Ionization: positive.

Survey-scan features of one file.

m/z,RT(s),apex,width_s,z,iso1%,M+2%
114.969,4,1.6e1,4,-,-,-
186.958,5,4.1e1,8,-,-,-
143.957,5,3.1e1,9,-,-,-
139.966,7,1.6e1,4,-,-,-
143.960,12,3.8e1,11,-,-,-
135.945,13,2.5e1,9,-,-,-
135.948,13,2.0e1,7,-,-,-
186.954,14,3.8e1,7,-,-,-
107.952,14,1.8e1,14,-,-,-
140.996,14,1.0e1,4,-,-,-
146.939,15,9.4e0,3,-,-,-
159.962,15,2.0e1,4,-,-,-
100.931,15,1.1e1,3,-,-,-
130.965,16,4.7e1,6,-,-,-
139.965,16,1.6e1,5,-,-,-
186.958,19,3.8e1,7,-,-,-
262.848,23,1.2e1,4,-,-,-
241.881,24,1.7e1,6,-,-,-
186.953,25,3.8e1,5,-,-,-
145.932,26,3.8e1,5,-,-,-
107.954,27,1.3e1,4,-,-,-
140.996,28,9.6e0,4,-,-,-
135.946,29,2.3e1,15,-,-,-
112.961,29,1.1e1,3,-,-,-
118.941,31,2.1e1,14,-,-,-
142.966,31,1.8e1,8,-,-,-
118.947,31,1.4e1,4,-,-,-
114.974,32,1.1e1,3,-,-,-
140.996,33,1.2e1,5,-,-,-
117.935,33,3.1e1,12,-,-,-
135.940,35,1.8e1,5,-,-,-
182.974,37,1.8e1,5,-,-,-
114.966,37,1.3e1,5,-,-,-
112.956,37,1.2e1,7,-,-,-
186.958,38,3.3e1,7,-,-,-
186.960,38,3.2e1,7,-,-,-
143.959,39,3.8e1,19,-,-,-
118.944,39,1.9e1,4,-,-,-
241.885,39,1.6e1,8,-,-,-
135.945,40,2.0e1,6,-,-,-
146.164,41,5.4e1,3,-,-,-
443.877,42,2.7e1,4,-,-,-
101.028,42,1.1e1,4,-,-,-
410.923,42,6.0e1,2,-,-,-
215.914,42,5.1e1,4,-,-,-
446.836,42,3.3e1,3,-,-,-
556.853,42,3.1e1,3,-,-,-
263.933,42,2.9e1,4,-,-,-
327.896,42,2.8e1,3,-,-,-
645.831,42,2.3e1,3,-,-,-
244.010,42,2.0e1,3,-,-,-
226.895,42,1.1e1,3,-,-,-
100.025,43,5.6e1,4,-,-,-
300.900,43,5.4e1,4,-,-,-
244.868,43,4.6e1,4,-,-,-
256.941,43,3.9e1,3,-,-,-
130.019,43,2.7e1,5,-,-,-
265.932,43,2.5e1,4,-,-,-
116.985,43,2.5e1,4,-,-,-
153.034,43,2.4e1,4,-,-,-
262.867,43,1.4e1,4,-,-,-
105.965,43,1.4e1,3,-,-,-
117.947,43,4.6e1,4,-,-,-
132.999,43,3.6e1,4,-,-,-
123.041,43,3.5e1,4,-,-,-
105.003,43,3.3e1,4,-,-,-
674.808,43,2.9e1,3,-,-,-
149.954,43,2.8e1,4,-,-,-
134.001,43,9.1e0,4,-,-,-
129.031,44,5.6e1,4,-,-,-
128.955,44,1.6e1,3,-,-,-
1115.468,46,6.1e1,4,-,-,-
594.743,46,5.6e1,2,-,-,-
764.664,46,4.3e1,2,-,-,-
1107.492,46,4.2e1,3,-,-,-
1124.466,47,5.8e1,4,-,-,-
1201.432,47,4.8e1,4,-,-,-
1369.348,47,2.8e1,4,-,-,-
1290.379,47,6.2e1,2,-,-,-
882.564,47,6.0e1,2,-,-,-
1204.403,47,5.9e1,3,-,-,-
798.611,47,5.1e1,3,-,-,-
1041.490,47,4.9e1,3,-,-,-
1002.530,47,3.1e1,3,-,-,-
1286.388,48,6.0e1,5,-,-,-
1092.471,48,6.0e1,2,-,-,-
1188.433,48,4.0e1,4,-,-,-
1212.408,48,3.8e1,3,-,-,-
960.510,48,3.8e1,3,-,-,-
1310.371,48,3.7e1,2,-,-,-
1148.438,48,2.7e1,3,-,-,-
116.036,50,2.5e1,2,-,-,-
120.066,51,4.1e1,3,-,-,-
149.065,51,5.3e1,2,-,-,-
118.084,52,5.3e1,4,-,-,-
203.054,52,3.5e1,5,-,-,-
298.988,53,1.9e1,2,-,-,-
130.965,53,1.8e1,3,-,-,-
249.033,53,2.8e1,5,-,-,-
513.111,53,1.2e1,3,-,-,-
